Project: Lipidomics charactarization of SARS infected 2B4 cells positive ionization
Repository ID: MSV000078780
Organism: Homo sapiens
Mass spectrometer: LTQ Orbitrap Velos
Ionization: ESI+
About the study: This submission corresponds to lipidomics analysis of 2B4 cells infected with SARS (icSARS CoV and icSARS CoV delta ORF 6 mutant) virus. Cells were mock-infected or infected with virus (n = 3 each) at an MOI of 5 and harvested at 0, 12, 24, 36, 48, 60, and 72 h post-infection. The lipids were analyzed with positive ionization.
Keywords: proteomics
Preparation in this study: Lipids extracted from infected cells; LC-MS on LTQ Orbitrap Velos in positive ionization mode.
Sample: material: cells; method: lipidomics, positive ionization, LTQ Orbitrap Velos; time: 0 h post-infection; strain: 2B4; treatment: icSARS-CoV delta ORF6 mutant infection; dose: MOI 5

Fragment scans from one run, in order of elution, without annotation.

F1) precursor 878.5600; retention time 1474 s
860.697 100 / 510.403 33 / 594.454 30 / 712.505 18 / 184.012 17 / 861.613 17 / 693.489 16 / 842.683 14 / 640.294 12 / 819.562 11 / 621.544 11 / 749.405 9 / 579.655 8 / 822.651 8 / 844.705 8 / 843.536 8 / 834.750 7 / 286.957 7 / 862.860 6 / 679.610 6 / 785.608 6 / 748.704 5 / 603.501 5 / 731.463 5 / 496.368 4 / 720.586 4 / 787.328 4 / 737.800 4 / 599.551 4 / 666.498 4 / 622.581 4 / 692.852 4 / 824.719 4 / 778.530 4 / 695.503 3 / 574.421 3

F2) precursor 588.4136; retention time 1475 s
132.065 100 / 571.370 42 / 570.393 26 / 588.409 22 / 532.371 11 / 553.438 9 / 392.262 8 / 544.447 3 / 462.322 3 / 447.469 3 / 552.533 3 / 425.326 3 / 556.449 2 / 475.327 2 / 298.278 2 / 440.327 2

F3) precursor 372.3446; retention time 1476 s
270.263 100 / 129.057 39 / 283.246 26 / 354.279 4 / 316.222 4 / 355.235 2

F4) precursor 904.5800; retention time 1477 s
886.656 100 / 286.970 56 / 887.625 54 / 844.765 23 / 868.606 16 / 875.612 10 / 848.537 8 / 635.624 7 / 620.446 6 / 860.500 6 / 287.981 6 / 644.541 5 / 722.634 5 / 537.366 5 / 184.119 5 / 719.445 5 / 686.589 5 / 888.743 5 / 869.444 4 / 701.490 4 / 845.643 4 / 457.344 4 / 570.372 4 / 626.548 4 / 834.732 4 / 763.566 4 / 867.038 4 / 803.541 4 / 536.373 4 / 562.629 4 / 742.709 3 / 815.778 3 / 843.605 3 / 603.605 3 / 850.711 3 / 770.554 3

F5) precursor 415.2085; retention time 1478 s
119.057 100 / 295.085 27 / 397.276 10 / 267.236 9 / 277.066 8 / 126.989 7 / 359.214 7 / 133.009 5 / 131.008 4 / 358.244 4 / 279.093 4 / 91.069 3 / 247.093 3 / 345.221 2 / 341.243 2 / 259.069 2 / 151.003 2

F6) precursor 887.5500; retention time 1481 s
627.556 100 / 869.619 28 / 626.561 25 / 625.607 16 / 851.401 4 / 184.059 4 / 370.348 3 / 628.205 2 / 870.654 2

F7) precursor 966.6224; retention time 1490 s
819.461 100 / 897.607 96 / 837.433 95 / 841.508 94 / 931.585 80 / 781.390 71 / 803.422 60 / 859.466 54 / 875.535 53 / 785.560 49 / 545.378 42 / 763.475 38 / 639.438 23 / 259.089 23 / 948.627 21 / 725.317 21 / 527.266 21 / 915.624 21 / 489.233 18 / 893.526 18 / 747.420 16 / 637.526 13 / 691.291 11 / 583.327 11 / 801.547 10 / 903.750 9 / 949.637 9 / 707.341 9 / 930.514 8 / 615.325 8 / 929.519 7 / 601.371 6 / 471.289 6 / 729.553 5 / 898.276 5 / 433.217 4

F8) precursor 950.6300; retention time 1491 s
933.731 100 / 932.636 30 / 915.633 16 / 690.599 15 / 821.531 14 / 890.713 12 / 803.581 11 / 476.375 8 / 419.270 6 / 765.451 6 / 889.763 4 / 475.384 4 / 709.379 4 / 363.110 4 / 894.709 4 / 859.558 4 / 807.731 3 / 417.386 3 / 877.475 3 / 820.586 3 / 809.730 2 / 364.215 2 / 862.897 2 / 865.595 2 / 914.638 2

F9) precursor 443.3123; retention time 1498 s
270.277 100 / 199.132 25 / 387.238 19 / 271.281 17 / 298.308 16 / 288.288 8 / 233.152 5 / 133.064 5 / 155.106 5 / 359.257 4 / 171.100 4 / 299.312 4 / 424.375 3 / 195.137 3 / 119.085 3 / 425.316 3 / 426.332 3 / 407.291 3 / 343.226 3 / 95.085 3 / 109.101 2 / 337.212 2 / 181.085 2 / 373.170 2 / 369.240 2 / 386.235 2 / 200.135 2 / 413.301 2 / 313.178 2 / 317.111 2 / 289.292 2 / 349.212 2

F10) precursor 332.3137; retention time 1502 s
122.045 100 / 314.274 88 / 284.276 75 / 315.285 20 / 196.118 17 / 195.112 12 / 276.176 10 / 297.275 9 / 296.257 7 / 275.243 6 / 313.288 6 / 304.299 5 / 270.272 5 / 118.103 4 / 286.204 3 / 277.129 3 / 300.227 3 / 177.171 3 / 290.158 3 / 262.214 3 / 149.162 3 / 258.160 3 / 271.260 3 / 219.146 3 / 261.210 3 / 250.276 2 / 285.183 2 / 101.101 2 / 163.187 2

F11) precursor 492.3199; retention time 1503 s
475.303 100 / 436.249 78 / 474.347 57 / 435.254 25 / 270.219 10 / 338.324 9 / 380.197 6 / 210.109 4 / 434.272 4 / 484.049 4 / 324.168 3 / 244.216 3 / 473.418 3 / 483.199 3 / 418.397 3 / 457.323 2 / 437.108 2 / 446.136 2 / 456.322 2 / 249.208 2

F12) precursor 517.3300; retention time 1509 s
405.207 100 / 404.204 78 / 461.270 28 / 348.141 27 / 349.144 22 / 403.200 16 / 460.266 12 / 347.138 9 / 517.332 4 / 292.080 2

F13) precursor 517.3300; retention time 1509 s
460.285 100 / 461.251 73 / 459.317 14 / 404.209 7 / 405.207 4 / 403.216 2

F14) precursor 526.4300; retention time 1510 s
526.435 100 / 507.422 62 / 271.281 36 / 270.278 29 / 195.137 16 / 508.424 15 / 196.140 11 / 282.177 5 / 281.173 5 / 272.284 4 / 343.229 3 / 342.226 2

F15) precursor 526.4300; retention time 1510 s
507.534 100 / 271.339 20 / 508.496 16 / 270.336 16 / 282.218 3 / 195.156 3 / 281.196 2

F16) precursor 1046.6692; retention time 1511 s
1028.669 100 / 1029.573 49 / 927.680 44 / 899.623 43 / 917.557 39 / 968.531 37 / 893.589 37 / 1037.377 34 / 965.608 34 / 861.758 32 / 993.687 30 / 1002.796 28 / 955.569 27 / 259.145 27 / 670.568 26 / 990.858 25 / 948.706 25 / 770.729 25 / 1010.610 25 / 660.806 24 / 964.572 23 / 997.995 21 / 911.687 20 / 1004.876 20 / 1011.863 20 / 733.840 20 / 575.655 20 / 806.389 18 / 614.270 18 / 907.317 17 / 944.633 17 / 386.008 17 / 1006.239 17 / 894.946 17 / 975.806 17 / 793.398 17

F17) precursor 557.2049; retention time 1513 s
540.176 100 / 183.094 14 / 539.520 12 / 339.968 11 / 297.112 9 / 501.305 5 / 538.459 4 / 270.227 4 / 298.149 3

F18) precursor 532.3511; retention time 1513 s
476.290 100 / 475.310 30 / 514.413 22 / 515.375 21 / 474.337 18 / 391.308 13 / 497.382 8 / 513.437 8 / 420.281 6 / 486.369 6 / 418.282 6 / 477.246 5 / 270.322 3 / 473.564 3 / 419.342 3 / 472.361 3 / 412.342 3 / 411.312 2 / 521.374 2 / 523.235 2 / 309.304 2 / 389.239 2 / 459.385 2 / 291.248 2

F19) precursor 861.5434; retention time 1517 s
184.072 100 / 133.085 22 / 185.076 12 / 117.090 9 / 90.063 9 / 391.791 8 / 377.170 8 / 523.947 6 / 434.257 6 / 485.074 6 / 262.105 5 / 515.952 5 / 612.406 5 / 461.705 5 / 147.881 5 / 678.239 5 / 109.099 5 / 638.534 5 / 437.872 5 / 181.041 5 / 298.771 5

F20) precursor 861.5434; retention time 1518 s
844.658 100 / 843.619 31 / 601.529 30 / 825.572 7 / 801.628 6 / 676.660 4 / 341.323 3 / 800.692 3 / 592.336 3 / 386.423 2 / 342.320 2 / 756.620 2

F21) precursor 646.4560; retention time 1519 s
628.486 100 / 590.348 81 / 629.480 77 / 132.022 72 / 437.403 49 / 611.433 25 / 637.671 22 / 419.381 19 / 420.281 16 / 184.017 13 / 627.581 13 / 566.144 12 / 503.286 11 / 591.388 11 / 610.734 11 / 573.453 10 / 380.240 10 / 424.295 10 / 505.357 10 / 630.418 10 / 341.332 9 / 600.386 9 / 602.422 8 / 402.438 7 / 392.276 7 / 618.962 7 / 588.525 7 / 548.440 6 / 483.408 6 / 577.182 6 / 516.442 6 / 545.467 6 / 586.433 5 / 475.295 5 / 476.460 5 / 288.217 5

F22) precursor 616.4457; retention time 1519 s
598.273 100 / 328.257 60 / 599.363 52 / 607.430 41 / 329.259 40 / 608.144 33 / 327.245 27 / 560.358 26 / 341.325 25 / 581.484 22 / 298.314 17 / 515.309 17 / 580.564 16 / 556.226 14 / 330.321 14 / 342.288 13 / 578.351 11 / 573.466 10 / 270.298 10 / 288.302 8 / 600.161 7 / 475.441 7 / 364.355 7 / 481.442 7 / 332.250 6 / 283.256 6 / 570.467 6 / 588.369 6 / 343.198 5 / 543.460 5 / 453.402 5 / 571.629 5 / 476.318 5 / 542.324 5 / 572.539 5 / 559.475 5

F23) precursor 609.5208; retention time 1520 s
281.178 100 / 591.513 68 / 355.045 68 / 553.331 65 / 321.176 47 / 573.394 39 / 592.384 38 / 322.166 38 / 225.164 30 / 574.371 22 / 293.265 20 / 169.036 18 / 263.280 18 / 298.243 18 / 339.988 17 / 265.073 17 / 155.042 16 / 367.237 15 / 141.123 15 / 369.251 14 / 285.199 12 / 183.119 11 / 311.190 10 / 266.198 10 / 590.681 10 / 497.335 10 / 270.247 9 / 305.131 9 / 267.184 8 / 581.392 8 / 341.150 8 / 325.181 8 / 299.286 7 / 593.279 7 / 552.464 7 / 239.201 7

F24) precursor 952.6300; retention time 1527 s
823.513 100 / 767.443 67 / 822.557 33 / 766.447 31 / 805.507 29 / 711.357 18 / 879.526 16 / 917.634 15 / 749.466 11 / 804.537 11 / 861.580 10 / 710.372 9 / 748.349 7 / 821.594 5 / 765.460 4 / 934.503 4 / 878.563 3 / 693.388 3 / 935.617 2 / 692.451 2 / 601.443 2 / 768.093 2 / 709.442 2

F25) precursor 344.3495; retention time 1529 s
298.237 100 / 344.351 64 / 288.265 11 / 312.238 6 / 326.272 6 / 298.850 5

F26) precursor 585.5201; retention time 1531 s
269.185 100 / 297.114 58 / 298.148 56 / 203.115 27 / 281.225 27 / 287.195 22 / 299.246 22 / 529.310 18 / 567.424 16 / 271.193 16 / 353.281 12 / 225.192 9 / 185.069 8 / 171.039 8 / 241.066 8 / 213.151 8 / 343.270 7 / 157.030 7 / 263.222 7 / 187.060 6 / 131.019 6 / 199.142 6 / 201.134 6 / 169.082 5 / 159.102 5 / 155.087 5 / 189.099 5 / 173.075 5 / 175.104 5 / 345.227 4 / 129.009 4 / 227.154 4 / 215.120 4 / 568.419 4 / 141.058 4 / 145.033 4

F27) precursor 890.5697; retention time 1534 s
872.620 100 / 873.733 20 / 834.606 18 / 506.345 17 / 854.632 14 / 705.544 14 / 505.356 14 / 631.602 14 / 861.622 12 / 286.775 9 / 609.632 9 / 817.454 8 / 855.603 8 / 630.551 8 / 761.541 6 / 566.411 6 / 282.886 6 / 496.458 6 / 799.536 5 / 539.328 5 / 694.537 5 / 548.490 5 / 259.148 5 / 856.682 5 / 837.745 5 / 818.621 4 / 184.054 4 / 606.538 4 / 831.682 3 / 772.419 3 / 611.406 3 / 591.600 3 / 692.681 3 / 728.528 3 / 744.502 3 / 510.392 3

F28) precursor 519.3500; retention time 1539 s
389.212 100 / 388.209 98 / 445.275 74 / 463.286 63 / 444.271 46 / 407.222 38 / 406.219 35 / 462.282 34 / 519.350 31 / 387.206 31 / 332.147 21 / 333.150 14 / 331.144 12 / 405.215 8 / 443.269 7 / 419.231 5 / 501.336 4 / 461.277 3 / 255.113 3 / 472.375 2 / 437.277 2 / 436.344 2 / 500.330 2

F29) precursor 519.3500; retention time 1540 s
462.327 100 / 463.234 28 / 461.469 18 / 444.319 13 / 500.362 8 / 406.262 5 / 445.334 4 / 388.254 3 / 501.365 2 / 443.315 2

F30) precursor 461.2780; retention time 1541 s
405.207 100 / 387.236 26 / 443.285 22 / 405.821 4 / 331.144 3

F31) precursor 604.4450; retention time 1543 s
586.429 100 / 265.277 26 / 587.448 23 / 183.989 23 / 517.352 15 / 548.360 12 / 314.234 8 / 266.219 8 / 341.389 8 / 529.539 8 / 315.244 7 / 319.258 7 / 342.288 6 / 530.565 6 / 321.222 6 / 263.189 5 / 247.271 5 / 569.388 4 / 313.278 4 / 267.272 4 / 270.301 4 / 585.797 4 / 135.088 4 / 322.308 3 / 343.260 3 / 344.376 3 / 547.409 3 / 264.273 3 / 245.260 3 / 320.315 3 / 339.374 3 / 568.526 2 / 316.308 2 / 441.394 2 / 149.120 2 / 347.296 2

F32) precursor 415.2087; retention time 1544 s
119.055 100 / 295.081 27 / 397.275 10 / 277.067 8 / 126.979 7 / 359.184 6 / 133.024 5 / 279.150 3 / 91.044 3 / 247.086 3 / 331.185 2 / 396.351 2 / 311.270 2

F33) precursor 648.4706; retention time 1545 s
630.509 100 / 631.466 78 / 339.277 54 / 592.433 46 / 184.127 39 / 613.474 27 / 612.338 21 / 629.838 18 / 593.365 16 / 132.140 16 / 639.833 15 / 550.492 14 / 618.598 12 / 511.428 10 / 602.643 9 / 588.525 9 / 265.261 9 / 536.253 9 / 507.591 9 / 185.078 8 / 291.272 8 / 620.251 8 / 605.429 8 / 392.345 7 / 405.291 7 / 253.205 7 / 557.425 7 / 560.464 6 / 505.401 6 / 463.404 6 / 564.933 6 / 255.240 6 / 311.307 6 / 510.422 6 / 327.291 6 / 331.220 6

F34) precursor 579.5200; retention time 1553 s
579.522 100 / 266.240 24 / 265.225 20 / 240.204 12 / 239.202 12 / 267.243 7 / 322.276 7 / 561.468 6 / 248.209 5 / 247.223 5 / 505.525 4 / 504.520 4 / 321.287 4 / 523.387 4 / 241.203 3 / 270.256 3 / 323.263 3 / 135.056 3 / 149.093 2 / 151.097 2 / 137.086 2 / 165.125 2 / 291.168 2 / 522.626 2 / 123.085 2 / 271.275 2 / 249.197 1 / 136.073 1 / 222.255 1 / 163.103 1 / 298.272 1 / 221.175 1 / 150.077 1 / 121.066 1 / 166.118 1 / 152.080 1

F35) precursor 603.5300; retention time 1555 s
603.536 100 / 265.205 78 / 321.216 26 / 529.482 15 / 247.190 15 / 314.226 11 / 313.228 8 / 342.284 8 / 341.269 7 / 585.461 6 / 547.438 6 / 135.035 5 / 343.221 4 / 149.051 4 / 163.087 4 / 315.215 3 / 151.067 3 / 165.084 3 / 303.237 3 / 137.056 2 / 177.086 2 / 339.252 2 / 323.240 2 / 319.288 2 / 191.108 2

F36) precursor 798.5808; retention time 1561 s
599.502 100 / 613.532 78 / 780.552 25 / 459.238 13 / 460.230 11 / 183.999 5 / 657.595 4 / 781.541 3 / 600.163 3 / 313.236 2 / 762.582 2 / 700.572 2

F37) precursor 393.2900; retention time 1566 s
281.106 100 / 337.163 96 / 280.110 63 / 148.959 59 / 149.952 50 / 375.288 37 / 150.974 34 / 349.156 34 / 113.069 30 / 263.055 24 / 114.071 20 / 262.100 19 / 279.163 17 / 167.950 12 / 166.969 11 / 261.056 9 / 168.961 8 / 72.104 6 / 243.171 6 / 347.263 6 / 225.074 6 / 365.256 5 / 115.101 5 / 357.321 5 / 154.934 4 / 293.236 4 / 331.230 4 / 241.167 4 / 322.929 4 / 185.075 4 / 376.296 4 / 348.189 4 / 336.211 3 / 351.318 3 / 283.236 3 / 242.128 3

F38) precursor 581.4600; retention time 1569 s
270.291 100 / 581.454 79 / 271.281 42 / 563.478 21 / 562.510 17 / 371.057 9 / 525.332 7 / 337.199 7 / 338.204 3

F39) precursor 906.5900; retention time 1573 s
888.674 100 / 889.539 32 / 850.445 26 / 846.934 18 / 870.660 18 / 877.641 14 / 806.494 14 / 646.530 14 / 755.630 12 / 650.689 11 / 622.379 11 / 284.016 11 / 721.501 11 / 763.845 10 / 710.638 9 / 184.087 9 / 859.510 9 / 651.550 9 / 764.945 9 / 845.724 8 / 298.345 8 / 623.362 8 / 876.487 8 / 852.676 8 / 871.447 8 / 834.703 7 / 647.423 7 / 878.619 7 / 790.649 7 / 429.192 7 / 628.316 7 / 648.731 7 / 361.259 7 / 579.611 7 / 815.575 6 / 712.468 6

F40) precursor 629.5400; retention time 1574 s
342.262 100 / 341.281 69 / 343.242 38 / 270.171 6 / 269.158 6 / 203.110 4 / 344.204 3 / 204.105 3 / 396.265 2 / 271.171 2
